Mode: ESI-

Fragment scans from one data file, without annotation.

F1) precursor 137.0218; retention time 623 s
	76.965, 33
	76.972, 100
	93.033, 100

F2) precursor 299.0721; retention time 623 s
	59.009, 13
	91.021, 4
	93.034, 100
	135.025, 4
	137.016, 13
	137.023, 48
	222.007, 9
	223.020, 45
	255.080, 4

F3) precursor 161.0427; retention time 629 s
	59.013, 29
	60.995, 100
	72.964, 33
	88.038, 29
	116.913, 29

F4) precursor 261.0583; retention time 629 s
	55.021, 20
	61.988, 40
	82.974, 9
	87.002, 10
	93.032, 40
	97.058, 20
	99.006, 100
	113.056, 9
	133.063, 9
	137.029, 30
	233.177, 9

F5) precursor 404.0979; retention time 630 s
	61.983, 35
	61.987, 100

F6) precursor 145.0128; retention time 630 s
	56.996, 100
	59.013, 6
	60.989, 8
	60.992, 32

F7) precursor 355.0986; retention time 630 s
	59.010, 15
	61.987, 7
	85.038, 6
	111.005, 7
	128.029, 7
	180.095, 6
	188.933, 41
	192.064, 15
	203.898, 6
	226.045, 36
	228.931, 100
	270.933, 7
	292.917, 7

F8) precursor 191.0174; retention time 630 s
	40.999, 8
	57.976, 16
	59.013, 32
	61.990, 16
	71.009, 8
	75.002, 8
	75.022, 32
	82.972, 8
	87.001, 8
	87.005, 24
	110.998, 8
	111.009, 8
	147.004, 100
	161.042, 7

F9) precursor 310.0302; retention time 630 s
	61.986, 50
	222.058, 100

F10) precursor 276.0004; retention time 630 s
	59.007, 49
	61.988, 49
	88.041, 100
	170.051, 43
	233.160, 43

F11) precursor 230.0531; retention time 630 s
	59.006, 49
	61.983, 49
	83.045, 43
	88.039, 100

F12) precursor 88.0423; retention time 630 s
	40.005, 19
	42.035, 39
	44.996, 100
	72.011, 19

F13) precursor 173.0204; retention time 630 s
	61.987, 31
	76.967, 22
	131.083, 1
	136.932, 100
	154.947, 6

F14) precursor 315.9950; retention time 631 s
	88.034, 49
	129.100, 43
	157.997, 43
	188.934, 49
	255.218, 49
	256.226, 100

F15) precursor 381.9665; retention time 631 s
	81.972, 100
	188.927, 100
	220.877, 88

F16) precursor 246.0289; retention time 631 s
	44.997, 17
	61.983, 60
	69.000, 17
	73.027, 20
	88.041, 100
	99.039, 17
	149.977, 20

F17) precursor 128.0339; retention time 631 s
	45.992, 100
	88.031, 49
	88.038, 100

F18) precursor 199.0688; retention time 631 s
	41.001, 6
	72.960, 7
	79.955, 6
	88.038, 100
	93.065, 7
	96.957, 20
	100.954, 6
	137.064, 6

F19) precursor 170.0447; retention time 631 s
	42.035, 2
	59.009, 7
	88.037, 100
	113.037, 2

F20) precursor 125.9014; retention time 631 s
	81.956, 100

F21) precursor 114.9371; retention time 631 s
	41.005, 100

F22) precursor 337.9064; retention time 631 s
	59.013, 34
	222.171, 15
	248.972, 100

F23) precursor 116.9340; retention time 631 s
	59.009, 13
	59.012, 26
	60.991, 26
	75.007, 26
	99.929, 100

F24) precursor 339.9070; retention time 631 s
	61.983, 24
	72.997, 21
	88.034, 24
	184.106, 21
	188.933, 24
	226.061, 21
	234.148, 21
	248.970, 100

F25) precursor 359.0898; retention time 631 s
	59.012, 100
	61.988, 51
	95.050, 7
	137.023, 7
	163.044, 7
	176.926, 15
	253.170, 7
	271.099, 7
	282.994, 15
	297.136, 8
	344.157, 7

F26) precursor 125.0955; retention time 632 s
	61.985, 49
	61.990, 100

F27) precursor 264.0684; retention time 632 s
	41.997, 11
	59.008, 26
	59.013, 83
	71.011, 40
	73.025, 26
	110.055, 11
	134.035, 13
	142.942, 11
	156.938, 26
	178.027, 13
	178.044, 100
	179.058, 53
	192.064, 13
	218.133, 11

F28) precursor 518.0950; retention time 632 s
	88.038, 49
	127.047, 24
	144.877, 20
	177.029, 20
	183.070, 24
	200.067, 20
	224.058, 100
	256.040, 100
	258.051, 100
	324.843, 20
	346.008, 20
	416.833, 24
	458.152, 20

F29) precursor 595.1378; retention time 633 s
	124.004, 4
	134.040, 15
	214.044, 5
	328.042, 10
	349.850, 4
	352.935, 24
	434.961, 10
	460.085, 10
	595.130, 100

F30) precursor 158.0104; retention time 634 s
	42.000, 12
	59.015, 3
	61.986, 100
	71.013, 6
